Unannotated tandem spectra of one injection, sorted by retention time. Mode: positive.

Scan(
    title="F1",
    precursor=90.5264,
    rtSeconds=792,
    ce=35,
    ms2=[(62.6593, 95.6), (67.0619, 90.3), (69.2535, 100.0), (71.5870, 88.0)]
)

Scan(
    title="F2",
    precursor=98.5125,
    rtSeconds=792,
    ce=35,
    ms2=[(56.9655, 100.0)]
)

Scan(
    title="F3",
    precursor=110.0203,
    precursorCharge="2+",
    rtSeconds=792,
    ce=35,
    ms2=[(77.9994, 5.9), (86.0070, 5.2), (87.0046, 100.0), (96.0098, 16.0), (98.5125, 25.6), (113.9640, 21.3), (131.9744, 13.1), (218.7638, 6.0)]
)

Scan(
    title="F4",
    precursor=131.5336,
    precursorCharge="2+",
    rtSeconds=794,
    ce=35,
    ms2=[(90.9034, 10.8), (91.0296, 10.3), (99.0036, 30.0), (115.5872, 8.2), (122.0193, 100.0), (145.0353, 15.0), (150.0142, 18.1), (178.7487, 8.7), (206.3438, 10.4), (215.2734, 9.0), (220.1236, 27.8), (220.1373, 26.0), (234.4359, 8.4), (260.8052, 9.0)]
)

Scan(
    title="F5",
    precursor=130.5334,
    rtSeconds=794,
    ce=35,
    ms2=[(88.9532, 17.3), (97.0081, 100.0), (102.0194, 12.8), (105.9265, 14.1), (107.9063, 13.2), (120.0238, 48.7)]
)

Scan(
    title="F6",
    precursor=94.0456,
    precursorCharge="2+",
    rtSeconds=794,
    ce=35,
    ms2=[(71.0298, 100.0), (80.0350, 33.0), (82.5377, 27.1), (91.5429, 6.0)]
)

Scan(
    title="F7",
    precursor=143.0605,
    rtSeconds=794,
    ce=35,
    ms2=[(63.9928, 19.6), (101.0713, 31.2), (118.9677, 100.0), (119.9880, 53.5), (120.0238, 63.3), (136.1419, 19.4), (136.8699, 21.8), (137.9983, 49.7)]
)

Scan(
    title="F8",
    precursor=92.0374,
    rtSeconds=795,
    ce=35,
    ms2=[(52.0190, 100.0), (65.0268, 9.4), (65.0395, 8.7), (66.0220, 8.7), (92.0373, 8.0)]
)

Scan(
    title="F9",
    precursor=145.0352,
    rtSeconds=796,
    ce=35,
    ms2=[(62.9298, 7.4), (103.9560, 6.8), (121.9663, 100.0)]
)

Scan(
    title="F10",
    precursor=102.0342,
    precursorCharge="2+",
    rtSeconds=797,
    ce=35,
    ms2=[(56.9656, 100.0), (58.5054, 9.3), (59.0611, 57.6), (60.0452, 4.8), (67.5106, 34.0), (70.0133, 16.3), (74.0607, 7.1), (76.5157, 17.4), (79.0185, 97.4), (88.0237, 72.7), (90.5264, 12.4), (97.0288, 4.9), (99.5316, 11.5), (162.7940, 4.1)]
)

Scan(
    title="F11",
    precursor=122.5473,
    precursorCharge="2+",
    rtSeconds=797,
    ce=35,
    ms2=[(79.0184, 20.9), (79.1707, 17.6), (82.0144, 33.4), (88.0237, 24.6), (96.2327, 20.1), (100.0247, 91.9), (118.0353, 21.5), (140.8384, 17.9), (160.5554, 19.8), (187.4916, 17.5), (192.4528, 20.4), (207.8349, 21.2), (221.4726, 100.0), (236.2267, 18.8)]
)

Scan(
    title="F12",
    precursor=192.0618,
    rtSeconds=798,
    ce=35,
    ms2=[(80.8734, 7.5), (80.9483, 17.7), (105.9631, 10.9), (110.0092, 10.2), (119.0492, 11.9), (120.9211, 7.4), (128.0195, 100.0), (133.0647, 17.1), (146.0299, 29.2), (148.0834, 7.7), (151.0355, 14.0), (159.0658, 8.5)]
)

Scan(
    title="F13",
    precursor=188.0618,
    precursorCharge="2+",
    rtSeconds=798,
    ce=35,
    ms2=[(57.0706, 80.2), (88.0220, 45.7), (123.9643, 51.0), (146.9808, 20.9), (163.9403, 22.7), (174.0509, 23.7), (181.9512, 32.0), (219.9639, 100.0), (219.9769, 21.8), (231.9952, 73.3), (250.0061, 87.9), (255.0116, 19.2), (273.0213, 21.4), (274.8363, 19.3)]
)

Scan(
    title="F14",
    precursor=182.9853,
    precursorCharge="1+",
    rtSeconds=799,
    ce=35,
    ms2=[(72.9378, 16.6), (93.0370, 7.8), (99.9803, 10.3), (113.9640, 100.0), (117.9907, 71.2), (118.9675, 8.6), (131.9743, 37.0), (136.0011, 62.6), (141.0063, 11.0), (141.9585, 17.5), (149.0993, 12.1), (154.9901, 12.1), (159.0172, 13.0), (159.9692, 24.2)]
)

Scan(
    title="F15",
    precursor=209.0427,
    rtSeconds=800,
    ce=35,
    ms2=[(57.0706, 17.8), (84.9603, 100.0), (102.9706, 16.7), (120.9810, 4.4), (125.9864, 20.8), (143.9968, 21.1), (149.0600, 6.9)]
)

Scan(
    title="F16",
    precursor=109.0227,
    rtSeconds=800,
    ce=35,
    ms2=[(53.0269, 7.0), (53.0808, 6.3), (67.0549, 8.9), (77.0016, 16.8), (85.0073, 36.1), (86.0069, 100.0), (94.0127, 10.8), (95.0121, 8.9), (109.0225, 7.3)]
)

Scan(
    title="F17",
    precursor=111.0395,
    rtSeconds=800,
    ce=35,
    ms2=[(77.9994, 5.7), (87.0046, 100.0), (88.0047, 6.3), (96.0098, 17.7), (97.0100, 6.8)]
)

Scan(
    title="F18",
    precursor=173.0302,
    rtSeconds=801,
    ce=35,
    ms2=[(90.9038, 17.2), (99.0038, 4.4), (122.0195, 33.3), (130.9665, 5.8), (131.9299, 47.0), (132.0039, 16.1), (148.9771, 13.5), (149.9404, 100.0), (150.0142, 87.9), (167.9511, 5.3), (173.0304, 10.8)]
)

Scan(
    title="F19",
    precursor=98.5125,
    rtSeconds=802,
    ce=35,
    ms2=[(56.9655, 100.0)]
)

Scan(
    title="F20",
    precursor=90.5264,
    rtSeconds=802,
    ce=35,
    ms2=[(66.2459, 70.5), (69.7397, 71.0), (72.0451, 89.4), (72.0815, 100.0), (80.7974, 69.1), (82.3099, 72.8)]
)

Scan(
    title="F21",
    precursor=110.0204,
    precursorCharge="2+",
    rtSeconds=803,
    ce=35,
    ms2=[(77.9994, 5.3), (86.0069, 6.1), (87.0046, 100.0), (96.0098, 21.5), (98.5125, 23.3), (113.9640, 24.2), (131.9744, 11.7), (218.7636, 6.1)]
)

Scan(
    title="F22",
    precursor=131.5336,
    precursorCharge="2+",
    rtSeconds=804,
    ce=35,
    ms2=[(79.6612, 9.4), (80.7061, 7.6), (90.9269, 8.0), (94.0264, 8.1), (99.0036, 43.9), (121.3275, 9.1), (122.0194, 100.0), (123.6978, 9.1), (150.0141, 22.4), (175.4336, 9.6), (219.7767, 14.9), (219.7898, 54.4)]
)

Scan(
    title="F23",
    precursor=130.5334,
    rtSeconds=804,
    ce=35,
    ms2=[(53.9416, 16.9), (57.0031, 15.1), (78.9974, 16.3), (86.9765, 16.2), (88.9532, 22.6), (97.0083, 100.0), (120.0238, 49.0)]
)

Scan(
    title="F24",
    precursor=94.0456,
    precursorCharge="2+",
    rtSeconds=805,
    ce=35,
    ms2=[(71.0298, 100.0), (80.0350, 37.1), (82.5377, 25.8), (91.5430, 4.7), (100.0247, 4.1)]
)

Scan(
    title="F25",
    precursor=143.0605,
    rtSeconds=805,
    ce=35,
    ms2=[(92.9253, 15.8), (101.0713, 50.3), (113.9640, 22.2), (117.9912, 18.9), (118.9674, 100.0), (119.9877, 43.2), (120.0238, 48.3), (124.9439, 15.8), (137.9982, 46.5)]
)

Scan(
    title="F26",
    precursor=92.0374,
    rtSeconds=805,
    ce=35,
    ms2=[(52.0189, 100.0), (64.0189, 7.8), (65.0266, 15.7), (77.0605, 7.9), (92.0374, 20.5)]
)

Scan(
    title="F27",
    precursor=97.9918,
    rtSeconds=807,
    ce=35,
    ms2=[(56.0502, 5.5), (56.9655, 100.0)]
)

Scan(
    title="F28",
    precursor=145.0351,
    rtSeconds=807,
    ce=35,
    ms2=[(62.9297, 7.1), (103.9559, 6.8), (121.9663, 100.0)]
)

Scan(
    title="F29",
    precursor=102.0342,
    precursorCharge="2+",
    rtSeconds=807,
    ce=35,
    ms2=[(56.9656, 100.0), (58.5054, 9.6), (59.0611, 46.3), (60.0451, 4.6), (67.5106, 23.0), (70.0133, 10.2), (74.0607, 6.4), (76.5158, 19.4), (79.0185, 97.5), (88.0237, 62.9), (90.5265, 12.8), (97.0290, 5.7), (99.5316, 7.7)]
)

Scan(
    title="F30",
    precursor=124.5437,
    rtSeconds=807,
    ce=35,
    ms2=[(70.8997, 27.3), (83.0610, 80.4), (101.0256, 100.0), (102.0223, 43.1), (104.9152, 27.8), (119.0361, 29.1)]
)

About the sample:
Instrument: Thermo Q Exactive HF hybrid Orbitrap
Sample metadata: run type: pooled QC; material: Phytoplankton
Data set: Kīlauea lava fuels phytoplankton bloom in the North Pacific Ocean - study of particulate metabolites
